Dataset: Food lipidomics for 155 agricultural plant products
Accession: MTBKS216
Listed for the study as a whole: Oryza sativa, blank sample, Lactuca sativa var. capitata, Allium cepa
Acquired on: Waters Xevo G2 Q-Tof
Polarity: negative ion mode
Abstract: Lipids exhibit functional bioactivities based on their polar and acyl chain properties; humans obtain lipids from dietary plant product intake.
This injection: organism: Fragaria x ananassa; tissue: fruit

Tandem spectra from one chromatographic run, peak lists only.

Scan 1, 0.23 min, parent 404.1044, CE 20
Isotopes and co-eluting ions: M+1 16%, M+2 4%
161.0229[64%]
228.0368[59%]
239.0295[100%]
255.0369[36%]
256.0429[36%]
257.0455[33%]
281.0494[74%]
283.0285[43%]

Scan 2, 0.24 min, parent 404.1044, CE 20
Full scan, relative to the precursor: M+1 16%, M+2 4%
121.0322[14%]
183.0470[14%]
189.0532[12%]
199.0451[17%]
227.0199[24%]
242.0222[37%]
255.0310[100%]
256.0301[22%]
271.0703[14%]
274.9803[14%]
281.0524[33%]
285.0323[40%]
285.1710[47%]
290.0971[19%]
319.0916[16%]

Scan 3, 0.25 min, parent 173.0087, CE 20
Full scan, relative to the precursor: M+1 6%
125.9924[100%]

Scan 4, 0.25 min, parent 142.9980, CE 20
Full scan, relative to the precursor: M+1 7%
117.0280[100%]

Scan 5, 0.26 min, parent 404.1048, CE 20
104.9263[23%]
117.0178[23%]
132.0359[38%]
155.0500[37%]
175.0620[54%]
199.0289[22%]
203.0950[12%]
210.0382[12%]
227.0323[12%]
228.0345[22%]
255.0206[100%]
281.0582[28%]
282.0057[15%]
282.0598[12%]
283.0211[26%]
375.0453[17%]
390.0664[12%]

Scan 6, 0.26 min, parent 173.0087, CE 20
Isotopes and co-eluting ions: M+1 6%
146.0339[100%]

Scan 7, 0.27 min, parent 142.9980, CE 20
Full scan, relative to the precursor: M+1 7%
112.9920[23%]
117.0358[100%]

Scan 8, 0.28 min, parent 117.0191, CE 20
116.0438[100%]

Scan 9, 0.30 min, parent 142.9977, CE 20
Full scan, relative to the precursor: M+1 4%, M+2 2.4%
100.0125[100%]
117.0342[95%]

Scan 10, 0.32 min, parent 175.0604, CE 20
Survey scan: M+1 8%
115.0344[100%]

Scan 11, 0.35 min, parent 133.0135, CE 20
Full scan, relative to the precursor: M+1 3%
114.9975[100%]
115.0174[17%]
133.0154[17%]

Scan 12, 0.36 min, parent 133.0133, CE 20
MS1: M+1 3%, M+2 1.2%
111.0155[100%]
115.0037[60%]

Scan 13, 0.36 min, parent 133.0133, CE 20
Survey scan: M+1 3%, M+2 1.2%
119.0534[100%]

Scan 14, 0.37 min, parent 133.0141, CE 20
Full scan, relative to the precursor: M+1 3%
113.0304[100%]

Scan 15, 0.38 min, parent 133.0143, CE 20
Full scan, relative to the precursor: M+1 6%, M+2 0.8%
108.3822[100%]

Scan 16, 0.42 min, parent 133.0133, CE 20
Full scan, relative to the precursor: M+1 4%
114.9998[100%]

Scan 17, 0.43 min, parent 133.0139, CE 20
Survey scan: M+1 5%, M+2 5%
133.0148[100%]

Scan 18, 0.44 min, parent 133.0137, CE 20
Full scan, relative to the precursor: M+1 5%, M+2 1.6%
114.9954[73%]
115.0055[100%]

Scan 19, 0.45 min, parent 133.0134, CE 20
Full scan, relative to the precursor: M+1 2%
115.0041[100%]

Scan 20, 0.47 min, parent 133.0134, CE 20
109.0402[100%]

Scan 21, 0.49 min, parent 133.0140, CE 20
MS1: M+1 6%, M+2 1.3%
115.0006[100%]

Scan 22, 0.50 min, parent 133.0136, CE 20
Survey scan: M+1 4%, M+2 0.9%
118.0256[100%]

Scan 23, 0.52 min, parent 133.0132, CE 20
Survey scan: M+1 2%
115.0003[100%]

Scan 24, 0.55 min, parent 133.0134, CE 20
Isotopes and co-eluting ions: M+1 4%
115.0032[100%]

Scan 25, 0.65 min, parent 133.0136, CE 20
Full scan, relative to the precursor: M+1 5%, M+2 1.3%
115.0045[100%]

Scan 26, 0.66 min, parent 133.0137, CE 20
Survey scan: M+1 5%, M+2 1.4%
115.0062[100%]

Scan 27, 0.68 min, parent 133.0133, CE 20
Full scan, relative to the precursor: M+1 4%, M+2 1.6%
115.0031[100%]

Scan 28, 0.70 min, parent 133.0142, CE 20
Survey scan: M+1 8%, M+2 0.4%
105.4453[100%]

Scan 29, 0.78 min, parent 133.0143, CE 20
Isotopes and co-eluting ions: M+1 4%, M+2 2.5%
115.0001[100%]

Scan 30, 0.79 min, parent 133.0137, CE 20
115.0073[100%]
